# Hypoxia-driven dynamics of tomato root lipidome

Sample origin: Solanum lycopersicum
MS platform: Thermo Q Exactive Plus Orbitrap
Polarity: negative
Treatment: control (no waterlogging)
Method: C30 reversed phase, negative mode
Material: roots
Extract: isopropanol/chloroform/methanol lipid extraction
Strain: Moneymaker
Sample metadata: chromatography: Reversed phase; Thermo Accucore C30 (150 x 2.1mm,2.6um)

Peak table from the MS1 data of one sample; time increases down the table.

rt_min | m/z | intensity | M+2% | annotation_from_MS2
0.14 | 113.9248 | 7.0e5 | - |
0.16 | 116.9195 | 1.5e6 | - |
0.24 | 258.9006 | 6.3e5 | - |
0.33 | 116.9195 | 1.3e6 | - |
0.36 | 116.9196 | 1.0e6 | - |
0.44 | 116.9270 | 6.5e6 | - |
0.49 | 100.9321 | 2.0e6 | - |
0.55 | 116.9196 | 9.3e5 | - |
0.70 | 100.9321 | 1.9e6 | - |
0.71 | 116.9196 | 1.0e6 | - |
0.76 | 100.9321 | 1.8e6 | - |
0.77 | 116.9196 | 9.8e5 | - |
0.83 | 134.8933 | 6.4e6 | - |
0.83 | 136.8904 | 2.1e6 | - |
0.83 | 116.9195 | 1.5e6 | - |
0.83 | 179.8913 | 9.2e5 | - |
0.83 | 163.8963 | 8.4e5 | - |
0.83 | 135.8935 | 7.2e5 | - |
0.83 | 113.9248 | 6.4e5 | - |
0.88 | 269.0433 | 1.5e7 | 31 |
0.88 | 241.0117 | 1.3e7 | 34 |
0.88 | 102.9553 | 5.2e6 | - |
0.88 | 208.9852 | 1.9e6 | 34 |
0.88 | 205.0347 | 1.7e6 | - |
0.88 | 173.0082 | 1.4e6 | - |
0.88 | 481.1117 | 1.2e6 | 30 |
0.88 | 191.0189 | 8.1e5 | - |
0.88 | 364.0958 | 5.9e5 | 27 | C18H19ClNO5-
0.91 | 112.9842 | 4.5e7 | 1 |
0.91 | 279.0721 | 1.7e7 | 2 |
0.91 | 251.0406 | 1.1e7 | 2 |
0.91 | 342.0876 | 6.5e6 | 4 | C12H16N5O5S-
0.91 | 219.0141 | 6.2e6 | 2 |
0.91 | 332.0590 | 5.6e6 | 33 |
0.91 | 180.9721 | 4.2e6 | - |
0.91 | 233.0663 | 3.1e6 | - |
0.91 | 104.9524 | 2.1e6 | - |
0.91 | 129.0180 | 1.8e6 | - |
0.91 | 248.9602 | 1.7e6 | - |
0.91 | 491.1405 | 1.6e6 | - | Gaultherin, C19H26O12 [M+HCOO]-
0.91 | 312.1242 | 1.5e6 | - |
0.91 | 118.9293 | 1.3e6 | - |
0.91 | 238.9314 | 1.2e6 | - |
0.91 | 328.1189 | 1.2e6 | - |
0.91 | 170.9432 | 1.2e6 | - |
0.91 | 134.0459 | 1.1e6 | - |
0.91 | 108.9005 | 1.1e6 | - |
0.91 | 325.0928 | 1.0e6 | - |
0.91 | 196.9462 | 9.9e5 | - |
0.91 | 348.1008 | 9.6e5 | 32 |
0.91 | 264.9344 | 9.0e5 | - |
0.91 | 129.0544 | 8.3e5 | - |
0.91 | 254.9055 | 7.6e5 | - |
0.91 | 358.1296 | 7.1e5 | - | C19H20NO6-
0.91 | 240.0277 | 6.5e5 | - |
0.91 | 228.9025 | 6.3e5 | - |
0.91 | 110.8975 | 5.8e5 | - |
0.96 | 128.9582 | 7.9e6 | 8 |
0.99 | 173.0809 | 2.4e6 | - |
0.99 | 181.0497 | 7.8e5 | - |
1.01 | 121.0281 | 1.7e7 | - |
1.01 | 137.0231 | 1.1e7 | - |
1.01 | 315.1272 | 3.4e6 | 5 |
1.01 | 185.0810 | 3.2e6 | - |
1.01 | 187.0967 | 2.1e6 | - |
1.01 | 144.0443 | 1.8e6 | - |
1.01 | 171.1017 | 1.8e6 | - |
1.01 | 481.2290 | 1.8e6 | - | C21H37O12-
1.01 | 145.0858 | 1.6e6 | - |
1.01 | 211.0970 | 1.4e6 | - |
1.01 | 228.1601 | 1.0e6 | - |
1.01 | 242.1759 | 9.9e5 | - |
1.01 | 327.2177 | 9.3e5 | - |
1.01 | 131.0700 | 8.6e5 | - |
1.01 | 201.1125 | 7.5e5 | - | C10H17O4-
1.01 | 203.1282 | 7.4e5 | - |
1.01 | 319.0281 | 6.8e5 | - |
1.01 | 151.0389 | 6.2e5 | - |
1.01 | 136.0391 | 5.9e5 | - |
1.04 | 158.9743 | 1.1e7 | 1 |
1.04 | 221.0814 | 4.1e6 | - |
1.04 | 347.0595 | 1.3e6 | - |
1.04 | 329.2333 | 1.2e6 | - |
1.04 | 138.0184 | 1.2e6 | - |
1.04 | 255.1237 | 7.2e5 | - | C13H19O5-
1.04 | 215.1283 | 6.4e5 | - |
1.04 | 241.0867 | 6.3e5 | - |
1.04 | 325.2020 | 6.1e5 | - |
1.04 | 219.1749 | 6.0e5 | - |
1.07 | 173.1173 | 1.6e6 | - |
1.07 | 483.2451 | 7.8e5 | - |
1.07 | 156.9799 | 5.8e5 | - |
1.09 | 159.9745 | 1.2e6 | - |
1.09 | 253.1444 | 1.1e6 | - | C14H21O4-
1.12 | 223.1334 | 8.0e5 | - |
1.15 | 293.1758 | 3.6e7 | 2 | C17H25O4-
1.15 | 407.1685 | 4.6e6 | 3 |
1.15 | 587.3588 | 2.7e6 | - |
1.15 | 339.1811 | 2.4e6 | - | C18H27O6-
1.15 | 309.1707 | 1.5e6 | - |
1.15 | 236.1050 | 1.3e6 | - |
1.15 | 453.1585 | 1.1e6 | - |
1.15 | 221.1540 | 9.4e5 | - |
1.15 | 187.1331 | 8.3e5 | - |
1.15 | 120.8997 | 7.2e5 | - |
1.15 | 393.1014 | 6.4e5 | - |
1.15 | 220.1460 | 5.7e5 | - |
1.17 | 265.1477 | 4.9e7 | 4 |
1.17 | 239.1285 | 3.7e6 | - |
1.17 | 559.3306 | 3.0e6 | - |
1.17 | 132.9221 | 2.7e6 | - |
1.17 | 277.1841 | 1.9e6 | - |
1.17 | 309.2071 | 1.7e6 | - |
1.17 | 267.1601 | 1.6e6 | - |
1.17 | 297.1528 | 1.1e6 | - |
1.17 | 438.0985 | 8.1e5 | 6 |
1.17 | 329.1522 | 5.6e5 | 31 |
1.20 | 118.9027 | 8.7e6 | - |
1.20 | 116.9057 | 8.7e6 | - |
1.20 | 179.1068 | 6.1e6 | 1 |
1.20 | 120.8998 | 3.2e6 | - |
1.20 | 134.8933 | 2.5e6 | - |
1.20 | 311.2227 | 1.9e6 | 2 | C18H31O4-
1.23 | 116.9195 | 1.0e6 | - |
1.23 | 174.9551 | 7.3e5 | - |
1.23 | 136.8903 | 7.0e5 | - |
1.28 | 508.1796 | 8.8e5 | 5 |
1.28 | 440.1924 | 7.7e5 | - | C21H30NO9-
1.36 | 311.1686 | 6.7e5 | - |
1.39 | 302.0462 | 7.0e5 | 3 |
1.41 | 116.9196 | 9.8e5 | - |
1.45 | 132.9221 | 3.6e6 | - |
1.50 | 113.9248 | 6.8e5 | - |
1.59 | 100.9321 | 3.0e6 | - |
1.59 | 117.9272 | 9.2e5 | - |
1.59 | 118.9227 | 6.2e5 | - |
1.61 | 116.9196 | 1.5e6 | - |
1.65 | 293.1792 | 4.6e6 | 4 |
1.74 | 115.9192 | 1.6e7 | - |
1.74 | 144.9221 | 1.6e7 | - |
1.74 | 116.9270 | 7.9e6 | 1 |
1.74 | 132.9221 | 5.2e6 | - |
1.74 | 100.9321 | 3.2e6 | - |
1.74 | 116.9195 | 1.9e6 | - |
1.74 | 145.9224 | 1.8e6 | - |
1.74 | 142.9277 | 8.6e5 | 13 |
1.75 | 133.9222 | 6.3e5 | - |
1.79 | 113.9248 | 8.3e5 | - |
1.82 | 117.9349 | 5.6e5 | - |
1.86 | 113.9248 | 6.4e5 | - |
1.90 | 189.9202 | 2.3e6 | - |
2.02 | 564.3303 | 1.7e6 | 6 | LPC 18:2, C26H50NO7P [M+HCOO]-
2.03 | 100.9321 | 2.3e6 | - |
2.06 | 113.9248 | 5.8e5 | - |
2.10 | 100.9321 | 2.7e6 | - |
2.10 | 476.2779 | 2.3e6 | 4 | C23H44NO7P [M-H]-
2.14 | 116.9195 | 1.3e6 | - |
2.19 | 145.9299 | 8.0e5 | - |
2.19 | 113.9248 | 6.9e5 | - |
2.20 | 116.9195 | 1.6e6 | - |
2.20 | 173.9251 | 7.9e5 | - |
2.22 | 113.9248 | 6.0e5 | - |
2.32 | 100.9321 | 2.5e6 | - |
2.43 | 100.9321 | 2.5e6 | - |
2.51 | 100.9321 | 2.1e6 | - |
2.62 | 142.9277 | 7.4e5 | - |
2.63 | 100.9321 | 2.6e6 | - |
2.63 | 113.9248 | 6.4e5 | - |
2.64 | 116.9195 | 1.5e6 | - |
2.73 | 540.3303 | 2.7e6 | 5 |
2.78 | 142.9277 | 7.0e5 | - |
2.82 | 452.2780 | 3.0e6 | 4 | LPE 16:0, C21H44NO7P [M-H]-
2.86 | 100.9321 | 2.6e6 | - |
2.86 | 116.9195 | 1.5e6 | - |
2.90 | 113.9248 | 6.5e5 | - |
2.91 | 573.3899 | 1.7e6 | - |
2.94 | 100.9321 | 2.6e6 | - |
2.98 | 142.9277 | 7.4e5 | - |
3.05 | 113.9248 | 6.4e5 | - |
3.07 | 485.3375 | 3.8e6 | 4 |
3.11 | 116.9195 | 1.5e6 | - |
3.18 | 303.8983 | 7.7e5 | - |
3.20 | 193.9258 | 2.8e6 | - |
3.20 | 100.9321 | 2.5e6 | - |
3.20 | 116.9194 | 1.5e6 | - |
3.20 | 554.3459 | 1.3e6 | - |
3.20 | 149.9356 | 7.1e5 | - |
3.21 | 192.9280 | 1.8e6 | - |
3.21 | 265.1808 | 9.4e5 | - | C16H25O3-
3.21 | 466.2935 | 8.2e5 | - | LPE 17:0, C22H46NO7P [M-H]-
3.21 | 118.9227 | 6.3e5 | - |
3.24 | 219.1748 | 1.7e7 | 1 |
3.24 | 100.9321 | 2.4e6 | - |
3.24 | 116.9195 | 1.4e6 | - |
3.24 | 194.9234 | 7.1e5 | - |
3.40 | 100.9321 | 2.2e6 | - |
3.46 | 116.9196 | 1.2e6 | - |
3.51 | 100.9321 | 2.4e6 | - |
3.52 | 142.9280 | 5.7e5 | - |
3.57 | 116.9196 | 1.4e6 | - |
3.57 | 113.9248 | 6.1e5 | - |
3.62 | 258.9006 | 9.1e5 | - |
3.62 | 113.9248 | 6.0e5 | - |
3.68 | 100.9321 | 2.3e6 | - |
3.70 | 116.9195 | 1.4e6 | - |
3.82 | 100.9321 | 2.5e6 | - |
3.91 | 116.9194 | 1.4e6 | - |
3.92 | 100.9321 | 2.2e6 | - |
3.92 | 113.9248 | 5.8e5 | - |
4.04 | 116.9195 | 1.3e6 | - |
4.08 | 100.9321 | 2.1e6 | - |
4.10 | 116.9195 | 1.3e6 | - |
4.18 | 100.9321 | 2.3e6 | - |
4.28 | 116.9195 | 1.3e6 | - |
4.38 | 113.9248 | 6.1e5 | - |
4.39 | 100.9321 | 2.2e6 | - |
4.48 | 116.9196 | 1.0e6 | - |
4.50 | 100.9321 | 2.0e6 | - |
4.57 | 116.9196 | 1.1e6 | - |
4.60 | 116.9194 | 1.4e6 | - |
4.60 | 118.9227 | 6.2e5 | - |
4.61 | 142.9277 | 6.6e5 | - |
4.63 | 113.9248 | 5.8e5 | - |
4.64 | 100.9321 | 2.5e6 | - |
4.78 | 100.9321 | 2.6e6 | - |
4.89 | 158.9743 | 1.2e7 | 3 |
4.89 | 100.9321 | 2.8e6 | - |
4.89 | 116.9194 | 1.5e6 | - |
4.89 | 159.9744 | 1.3e6 | 1 |
4.89 | 113.9248 | 6.6e5 | - |
4.89 | 156.9798 | 6.0e5 | - |
4.95 | 424.1557 | 8.1e5 | - |
5.11 | 116.9196 | 1.3e6 | - |
5.19 | 117.9349 | 5.8e5 | - |
5.19 | 116.9194 | 1.5e6 | - |
5.20 | 142.9277 | 6.6e5 | - |
5.21 | 113.9248 | 6.3e5 | - |
5.29 | 134.8933 | 6.1e5 | - |
5.38 | 116.9196 | 9.7e5 | - |
5.41 | 100.9321 | 2.2e6 | - |
5.41 | 142.9277 | 6.4e5 | - |
5.46 | 116.9196 | 1.1e6 | - |
5.64 | 113.9248 | 5.6e5 | - |
5.65 | 142.9277 | 6.0e5 | - |
5.68 | 100.9321 | 2.2e6 | - |
5.87 | 116.9196 | 9.8e5 | - |
5.88 | 142.9277 | 6.0e5 | - |
5.88 | 113.9248 | 5.6e5 | - |
6.02 | 100.9321 | 2.1e6 | - |
6.03 | 116.9194 | 1.1e6 | - |
6.17 | 158.9743 | 1.1e7 | 3 |
6.17 | 100.9321 | 1.7e6 | - |
6.17 | 400.1555 | 1.3e6 | - |
6.17 | 159.9744 | 1.2e6 | - |
6.17 | 355.1580 | 7.5e5 | - |
6.23 | 100.9321 | 1.8e6 | - |
6.23 | 116.9196 | 1.1e6 | - |
6.26 | 116.9194 | 1.1e6 | - |
6.31 | 116.9196 | 8.8e5 | - |
6.32 | 100.9321 | 1.9e6 | - |
6.38 | 100.9321 | 2.0e6 | - |
6.39 | 116.9196 | 1.0e6 | - |
6.44 | 426.1714 | 5.6e5 | 5 |
6.55 | 132.9221 | 3.6e6 | - |
6.55 | 142.9277 | 5.8e5 | - |
6.62 | 132.9221 | 3.5e6 | - |
6.62 | 118.9228 | 6.3e5 | - |
6.67 | 116.9196 | 1.0e6 | - |
6.71 | 117.9349 | 5.7e5 | - |
6.74 | 100.9321 | 2.3e6 | - |
6.77 | 132.9221 | 3.6e6 | - |
6.77 | 116.9195 | 1.3e6 | - |
6.91 | 116.9196 | 1.2e6 | - |
7.05 | 132.9221 | 3.6e6 | - |
7.05 | 100.9321 | 2.1e6 | - |
7.13 | 116.9196 | 9.0e5 | - |
7.32 | 100.9321 | 2.1e6 | - |
7.39 | 116.9195 | 1.4e6 | - |
7.39 | 117.9349 | 6.6e5 | - |
7.43 | 113.9248 | 5.9e5 | - |
7.43 | 142.9277 | 5.7e5 | - |
7.51 | 117.9349 | 7.0e5 | - |
7.55 | 115.9192 | 1.4e7 | 3 |
7.55 | 113.9248 | 6.9e5 | - |
7.55 | 100.9321 | 2.8e6 | - |
7.55 | 116.9195 | 1.4e6 | - |
7.55 | 142.9277 | 6.6e5 | 13 |
7.61 | 116.9271 | 6.8e6 | - |
7.61 | 132.9221 | 4.5e6 | - |
7.61 | 116.9195 | 1.6e6 | - |
7.61 | 117.9349 | 7.7e5 | - |
7.65 | 116.9196 | 1.2e6 | - |
7.70 | 117.9349 | 5.6e5 | - |
7.78 | 132.9221 | 3.5e6 | - |
7.83 | 117.9350 | 5.8e5 | - |
7.84 | 116.9196 | 9.9e5 | - |
7.89 | 116.9196 | 9.7e5 | - |
8.05 | 117.9349 | 6.3e5 | - |
8.07 | 116.9196 | 8.6e5 | - |
8.09 | 100.9321 | 2.2e6 | - |
8.09 | 212.9102 | 1.3e6 | - |
8.09 | 117.9272 | 6.0e5 | - |
8.20 | 116.9196 | 9.0e5 | - |
8.24 | 100.9321 | 1.7e6 | - |
8.25 | 226.9780 | 6.0e5 | - |
8.52 | 116.9196 | 5.8e5 | - |
8.60 | 132.9221 | 3.0e6 | - |
8.67 | 258.9006 | 6.7e5 | - |
8.69 | 100.9321 | 1.8e6 | - |
8.72 | 132.9221 | 2.9e6 | - |
8.75 | 536.3719 | 2.2e6 | 6 | LPE 22:0, C27H56NO7P [M-H]-
8.77 | 789.4794 | 6.2e5 | 11 |
8.77 | 736.4924 | 9.2e5 | 13 | C41H72NO8P [M-H]-
8.79 | 409.3110 | 3.6e6 | 5 |
8.80 | 132.9221 | 3.1e6 | - |
8.80 | 100.9321 | 1.9e6 | - |
8.80 | 116.9195 | 1.1e6 | - |
8.83 | 212.9102 | 1.2e6 | - |
8.84 | 116.9196 | 9.2e5 | - |
8.88 | 116.9196 | 9.0e5 | - |
8.90 | 132.9221 | 3.0e6 | - |
8.91 | 100.9321 | 1.9e6 | - |
8.98 | 132.9221 | 3.1e6 | - |
9.01 | 226.9780 | 6.4e5 | - |
9.04 | 132.9221 | 3.1e6 | - |
9.04 | 116.9195 | 9.9e5 | - |
9.04 | 117.9349 | 6.0e5 | - |
9.13 | 116.9195 | 9.5e5 | - |
9.29 | 791.4952 | 1.2e6 | 13 |
9.50 | 822.5291 | 5.7e6 | 14 | PC 36:6, C44H76NO8P [M+HCOO]-
9.57 | 558.4374 | 6.1e5 | 7 |
9.59 | 981.5791 | 3.1e6 | 20 |
9.62 | 855.5028 | 1.2e6 | 15 |
9.68 | 738.5081 | 1.8e6 | 12 |
9.72 | 550.3878 | 6.4e5 | 7 | LPE 23:0, C28H58NO7P [M-H]-
9.83 | 132.9222 | 2.0e6 | - |
9.87 | 734.4767 | 5.4e6 | 12 | PE 36:6, C41H70NO8P [M-H]-
9.88 | 355.3218 | 1.1e6 | 3 |
9.98 | 212.9103 | 1.0e6 | - |
9.98 | 226.9780 | 6.3e5 | - |
10.03 | 767.4870 | 6.4e5 | 13 | PG 36:5, C42H73O10P [M-H]-
10.14 | 798.5292 | 6.3e5 | 14 |
10.16 | 132.9222 | 2.8e6 | - |
10.18 | 116.9195 | 9.3e5 | - |
10.25 | 132.9222 | 2.6e6 | - |
10.29 | 112.9841 | 2.2e7 | - |
10.29 | 158.9744 | 8.3e6 | 3 |
10.29 | 115.9193 | 8.1e6 | - |
10.29 | 144.9222 | 7.1e6 | - |
10.29 | 100.9321 | 1.6e6 | - |
10.29 | 159.9745 | 9.2e5 | - |
10.29 | 145.9224 | 8.2e5 | - |
10.53 | 824.5448 | 1.5e7 | 14 | PC 36:5, C44H78NO8P [M+HCOO]-
10.53 | 786.5292 | 5.9e5 | 14 |
10.61 | 819.5274 | 4.0e6 | 15 |
10.63 | 831.5028 | 6.5e6 | 14 | PI 34:3, C43H77O13P [M-H]-
10.63 | 857.5183 | 1.3e6 | 15 |
10.70 | 132.9221 | 1.3e6 | - |
10.72 | 693.4499 | 7.5e5 | 10 |
10.73 | 564.4032 | 1.1e6 | 8 |
10.74 | 100.9321 | 8.2e5 | - |
10.75 | 132.9221 | 1.4e6 | - |
10.75 | 808.5134 | 1.1e6 | 14 |
10.87 | 132.9221 | 1.2e6 | - |
10.96 | 736.4923 | 1.4e7 | 11 | PE 36:5, C41H72NO8P [M-H]-
11.05 | 132.9221 | 1.4e6 | - |
11.06 | 100.9321 | 8.0e5 | - |
11.10 | 743.4869 | 2.4e6 | 11 | PG 34:3, C40H73O10P [M-H]-
11.14 | 132.9221 | 1.8e6 | - |
11.14 | 116.9194 | 6.4e5 | - |
11.21 | 872.5194 | 1.7e6 | 21 |
11.21 | 826.5297 | 1.2e6 | 12 |
11.24 | 758.5421 | 1.3e7 | 12 | C41H76NO11-
11.25 | 712.5342 | 6.7e5 | 16 |
11.26 | 845.5182 | 1.6e6 | 15 | PI 35:3, C44H79O13P [M-H]-
11.30 | 132.9221 | 2.2e6 | - |
11.30 | 159.9745 | 1.0e6 | - |
11.31 | 158.9743 | 9.4e6 | - |
11.31 | 100.9321 | 1.3e6 | - |
11.36 | 116.9196 | 5.9e5 | - |
11.40 | 112.9841 | 2.2e7 | - |
11.40 | 115.9193 | 6.6e6 | - |
11.40 | 144.9222 | 6.2e6 | 2 |
11.40 | 116.9271 | 3.6e6 | - |
11.40 | 132.9221 | 2.3e6 | - |
11.40 | 100.9321 | 1.5e6 | - |
11.40 | 212.9102 | 8.3e5 | - |
11.40 | 116.9195 | 7.6e5 | - |
11.40 | 145.9224 | 7.3e5 | - |
11.40 | 189.9202 | 5.6e5 | - |
11.68 | 788.5448 | 9.0e5 | - | PC 33:2, C41H78NO8P [M+HCOO]-
11.72 | 826.5603 | 1.5e7 | 14 |
11.72 | 800.5446 | 5.1e6 | 14 | PC 34:3, C42H78NO8P [M+HCOO]-
11.72 | 757.5024 | 1.1e6 | - | PG 35:3, C41H75O10P [M-H]-
11.76 | 833.5182 | 1.2e7 | 14 | PI 34:2, C43H79O13P [M-H]-
11.78 | 821.5423 | 9.7e5 | 14 |
11.83 | 132.9221 | 8.3e5 | - |
11.89 | 810.5290 | 1.3e6 | 14 |
11.89 | 695.4656 | 9.6e5 | - |
11.93 | 772.5579 | 2.2e6 | 13 | C42H78NO11-
